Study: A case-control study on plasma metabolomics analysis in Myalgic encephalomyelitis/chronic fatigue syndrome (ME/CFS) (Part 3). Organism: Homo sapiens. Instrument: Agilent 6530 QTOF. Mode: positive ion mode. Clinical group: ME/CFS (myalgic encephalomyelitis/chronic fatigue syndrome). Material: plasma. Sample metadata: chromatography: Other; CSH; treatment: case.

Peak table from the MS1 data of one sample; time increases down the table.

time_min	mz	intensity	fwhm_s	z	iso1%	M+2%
11.06	566.944	4.3e3	11	1	30	-
11.06	952.914	3.1e3	2	-	-	-
11.06	924.019	2.8e3	5	-	-	-
11.07	195.124	4.2e3	7	-	-	-
11.07	230.139	3.3e3	3	-	-	-
11.08	916.832	5.6e3	7	-	-	-
11.08	383.365	5.6e3	3	-	-	-
11.08	893.819	4.6e3	12	-	-	-
11.08	918.833	5.0e3	4	-	-	-
11.08	238.211	4.1e3	25	-	-	-
11.08	254.822	2.8e3	18	-	-	-
11.08	656.624	2.3e3	6	-	-	-
11.08	663.463	2.3e3	4	-	-	-
11.09	726.710	4.6e3	9	1	60	-
11.09	740.725	4.3e3	8	1	71	-
11.09	138.126	4.2e3	22	-	-	-
11.09	258.099	3.4e3	7	-	-	-
11.09	269.251	2.7e3	12	-	-	-
11.10	535.911	5.9e3	21	-	-	-
11.10	712.694	3.5e3	7	-	-	-
11.10	252.228	3.2e3	12	-	-	-
11.10	683.647	3.0e3	7	-	-	-
11.11	122.062	9.1e3	3	-	-	-
11.11	136.064	3.1e3	12	-	-	-
11.11	748.039	2.6e3	72	-	-	-
11.11	352.107	2.2e3	19	-	-	-
11.12	187.060	7.7e3	35	-	-	-
11.12	267.255	6.1e3	20	-	-	-
11.12	198.861	3.1e3	14	-	-	-
11.12	390.286	3.0e3	12	-	-	-
11.12	656.632	2.4e3	9	-	-	-
11.12	151.098	2.4e3	15	-	-	-
11.12	228.106	4.7e3	6	-	-	-
11.12	258.097	3.1e3	5	-	-	-
11.15	924.878	2.8e3	11	-	-	-
11.16	413.268	4.8e3	9	-	-	-
11.16	338.092	4.5e3	10	-	-	-
11.16	275.274	2.7e3	3	-	-	-
11.16	150.026	2.7e3	3	-	-	-
11.17	254.242	3.3e3	11	-	-	-
11.17	368.269	3.2e3	16	-	-	-
11.17	668.636	3.0e3	10	-	-	-
11.17	159.029	2.7e3	6	-	-	-
11.18	167.151	2.5e3	9	-	-	-
11.19	197.177	9.0e3	44	1	20	-
11.20	300.145	5.2e3	13	-	-	-
11.20	435.320	5.1e3	25	-	-	-
11.20	252.225	4.1e3	7	-	-	-
11.20	254.241	3.5e3	32	-	-	-
11.20	205.186	2.7e3	18	-	-	-
11.20	214.089	2.5e3	7	-	-	-
11.20	281.166	2.3e3	12	-	-	-
11.21	908.858	4.7e3	7	-	-	-
11.22	1002.936	2.7e3	15	-	-	-
11.22	947.880	6.3e3	7	-	-	-
11.22	752.567	2.9e3	28	-	-	-
11.22	857.752	2.5e3	9	1	63	-
11.23	195.125	2.7e3	5	-	-	-
11.26	936.890	1.0e4	10	1	51	-
11.26	946.876	1.0e4	7	-	-	-
11.26	883.772	9.4e3	6	1	69	27
11.26	934.876	9.2e3	6	1	64	-
11.26	1000.925	7.0e3	7	1	72	-
11.26	1014.938	4.2e3	6	-	-	-
11.26	991.931	3.4e3	5	1	23	-
11.26	150.027	2.8e3	6	-	-	-
11.26	200.075	2.2e3	12	-	-	-
11.27	920.862	7.6e3	7	1	71	-
11.27	265.145	2.7e3	12	-	-	-
11.27	925.772	2.3e3	4	-	-	-
11.27	254.823	2.7e3	7	-	-	-
11.27	957.859	2.5e3	9	1	75	-
11.28	242.224	6.0e3	24	-	-	-
11.28	1015.952	3.1e3	6	1	74	-
11.28	707.670	2.7e3	7	-	-	-
11.31	275.276	3.5e3	3	-	-	-
11.31	533.910	2.9e3	11	-	-	-
11.31	283.260	2.9e3	16	-	-	-
11.32	258.096	2.9e3	6	-	-	-
11.32	302.144	3.5e3	18	-	-	-
11.32	712.693	3.0e3	8	-	-	-
11.32	269.253	2.8e3	9	-	-	-
11.32	545.931	2.6e3	8	-	-	-
11.32	465.372	2.4e3	26	-	-	-
11.33	765.728	4.7e3	8	1	54	-
11.33	138.126	3.8e3	46	-	-	-
11.34	740.727	5.6e3	7	-	-	-
11.34	150.030	2.6e3	3	-	-	-
11.34	696.664	2.3e3	5	-	-	-
11.35	778.740	7.7e3	7	-	-	-
11.35	727.642	6.6e3	6	-	-	-
11.35	199.171	4.6e3	5	-	-	-
11.35	381.283	3.7e3	8	-	-	-
11.35	242.121	3.1e3	15	-	-	-
11.35	780.744	2.7e3	5	-	-	-
11.35	1432.276	2.4e3	5	1	108	-
11.35	697.664	2.2e3	4	-	-	-
11.36	749.694	8.8e3	7	-	-	-
11.36	764.724	8.2e3	7	-	-	-
11.36	267.254	6.5e3	25	-	-	-
11.36	754.740	5.3e3	6	1	62	27
11.36	533.903	3.5e3	23	-	-	-
11.36	159.033	2.3e3	5	-	-	-
11.37	750.695	7.5e3	7	1	40	-
11.37	302.147	4.7e3	7	-	-	-
11.37	741.728	3.7e3	7	-	-	-
11.37	766.727	3.0e3	5	-	-	-
11.37	167.153	2.7e3	4	-	-	-
11.37	134.099	2.8e3	11	-	-	-
11.37	230.142	2.3e3	6	-	-	-
11.38	724.688	9.5e3	6	-	-	-
11.38	480.394	7.0e3	23	-	-	-
11.38	728.639	4.7e3	5	-	-	-
11.38	300.283	4.1e3	3	-	-	-
11.38	726.708	3.6e3	7	-	-	-
11.38	381.287	3.6e3	11	-	-	-
11.38	548.928	3.3e3	24	-	-	-
11.39	779.743	6.3e3	7	-	-	-
11.39	794.764	4.8e3	7	-	-	-
11.39	188.055	4.4e3	29	-	-	-
11.39	670.646	3.2e3	6	-	-	-
11.39	893.831	2.8e3	10	1	85	-
11.39	230.138	2.5e3	8	-	-	-
11.39	593.959	2.3e3	6	-	-	-
11.39	508.868	2.3e3	11	-	-	-
11.40	808.781	5.6e3	6	1	31	-
11.40	918.855	2.3e3	10	1	70	-
11.42	892.830	4.5e3	8	-	-	-
11.42	752.563	3.8e3	25	-	-	-
11.42	300.285	3.8e3	5	-	-	-
11.42	560.952	3.1e3	4	-	-	-
11.42	450.352	2.7e3	10	-	-	-
11.42	140.903	2.7e3	14	-	-	-
11.42	275.276	2.6e3	6	-	-	-
11.42	254.824	2.5e3	3	-	-	-
11.42	520.885	4.5e3	45	1	41	-
11.42	256.819	3.6e3	43	-	-	-
11.42	194.117	3.2e3	18	-	-	-
11.42	269.250	3.1e3	2	-	-	-
11.44	258.099	3.4e3	17	-	-	-
11.44	266.242	2.9e3	6	-	-	-
11.44	283.263	2.6e3	5	-	-	-
11.45	453.228	8.9e3	43	1	21	-
11.45	156.114	8.8e3	51	-	-	-
11.45	551.928	5.3e3	45	-	-	-
11.45	467.245	2.3e3	3	-	-	-
11.46	338.091	5.2e3	27	-	-	-
11.46	303.307	4.7e3	4	-	-	-
11.46	195.219	3.8e3	3	-	-	-
11.46	560.948	2.7e3	35	-	-	-
11.47	254.822	3.0e3	17	-	-	-
11.47	195.124	2.9e3	6	-	-	-
11.47	138.906	4.2e3	43	-	-	-
11.47	352.108	3.4e3	15	-	-	-
11.47	545.933	2.4e3	15	-	-	-
11.48	440.216	4.8e3	42	-	-	-
11.49	578.946	2.5e3	5	-	-	-
11.49	265.147	2.4e3	7	-	-	-
11.50	882.830	2.2e3	4	-	-	-
11.51	950.908	4.2e3	12	1	81	50
11.51	199.174	3.6e3	16	-	-	-
11.51	502.822	2.5e3	11	-	-	-
11.52	195.120	3.1e3	4	-	-	-
11.52	236.167	5.0e3	24	-	-	-
11.52	964.921	4.8e3	8	1	68	-
11.52	250.986	3.2e3	3	-	-	-
11.52	390.282	2.6e3	15	-	-	-
11.52	140.129	2.6e3	6	-	-	-
11.52	536.910	2.6e3	12	-	-	-
11.54	592.954	4.1e3	44	-	-	-
11.54	450.361	2.7e3	7	-	-	-
11.55	187.058	5.6e3	3	-	-	-
11.55	936.889	2.3e3	13	-	-	-
11.56	206.092	4.5e3	2	-	-	-
11.56	314.780	2.5e3	8	-	-	-
11.56	228.104	4.8e3	22	-	-	-
11.57	255.235	7.8e3	46	-	-	-
11.58	933.863	4.1e3	6	-	-	-
11.58	165.112	2.5e3	11	-	-	-
11.59	435.321	5.0e3	18	-	-	-
11.59	393.289	2.4e3	14	-	-	-
11.60	187.060	5.9e3	8	-	-	-
11.60	228.107	5.0e3	5	-	-	-
11.60	924.009	2.4e3	14	-	-	-
11.61	356.347	4.4e3	2	-	-	-
11.61	990.939	3.7e3	6	-	-	-
11.61	934.871	2.5e3	6	-	-	-
11.61	450.358	2.2e3	5	-	-	-
11.61	906.846	1.0e4	6	1	74	34
11.61	932.861	4.7e3	8	-	-	-
11.61	976.921	4.7e3	6	1	67	-
11.61	508.863	2.4e3	17	-	-	-
11.61	1002.938	2.3e3	8	-	-	-
11.62	283.261	2.6e3	20	-	-	-
11.62	494.411	2.3e3	13	-	-	-
11.63	991.943	2.6e3	7	-	-	-
11.63	521.890	2.6e3	11	-	-	-
11.63	428.417	2.3e3	3	-	-	-
11.64	456.454	5.7e3	4	-	-	-
11.64	381.284	4.0e3	9	-	-	-
